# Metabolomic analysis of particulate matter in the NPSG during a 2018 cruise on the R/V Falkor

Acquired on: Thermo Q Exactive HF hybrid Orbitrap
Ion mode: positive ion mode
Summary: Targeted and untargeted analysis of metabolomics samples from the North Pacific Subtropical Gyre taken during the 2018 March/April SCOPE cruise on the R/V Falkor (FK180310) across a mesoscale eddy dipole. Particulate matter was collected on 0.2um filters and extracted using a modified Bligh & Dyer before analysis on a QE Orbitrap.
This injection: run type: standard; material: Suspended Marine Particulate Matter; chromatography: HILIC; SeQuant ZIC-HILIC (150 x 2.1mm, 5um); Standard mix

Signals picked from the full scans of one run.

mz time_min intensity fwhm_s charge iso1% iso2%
229.016 10.19 5.6e4 64 - - -
271.154 10.19 5.6e4 21 - - -
272.010 10.19 4.5e4 4 - - -
284.988 10.21 1.3e5 241 - - -
278.160 10.21 1.2e5 68 - - -
415.982 10.21 9.7e4 34 - - -
183.994 10.21 8.3e4 44 - - -
306.191 10.21 6.3e4 144 - - -
115.051 10.21 5.7e4 13 - - -
114.103 10.21 5.3e4 8 - - -
192.109 10.21 5.3e4 6 - - -
131.964 10.21 4.9e4 8 - - -
231.093 10.21 4.8e4 9 - - -
166.086 10.22 6.7e4 56 - - -
166.082 10.22 6.4e4 43 - - -
410.971 10.22 6.2e4 53 - - -
293.092 10.24 1.5e5 12 - - -
438.998 10.24 1.3e5 30 - - -
151.035 10.24 1.2e5 171 - - -
127.033 10.24 8.3e4 13 - - -
406.153 10.24 8.1e4 7 - - -
223.987 10.24 7.8e4 89 - - -
214.107 10.24 6.7e4 10 - - -
222.057 10.24 5.9e4 25 - - -
131.082 10.24 5.9e4 10 - - -
285.170 10.24 4.6e4 16 - - -
250.129 10.25 2.1e5 14 - - -
309.041 10.25 1.8e5 54 - - -
197.096 10.25 1.6e5 10 - - -
131.118 10.25 1.6e5 96 - - -
398.968 10.25 1.3e5 219 - - -
252.068 10.25 1.1e5 10 - - -
163.033 10.25 1.1e5 110 - - -
143.067 10.25 1.1e5 116 - - -
143.011 10.25 1.1e5 30 - - -
144.052 10.25 8.3e4 244 - - -
213.112 10.25 6.8e4 186 - - -
348.202 10.25 6.7e4 76 - - -
199.992 10.25 5.6e4 8 - - -
96.056 10.25 5.5e4 9 - - -
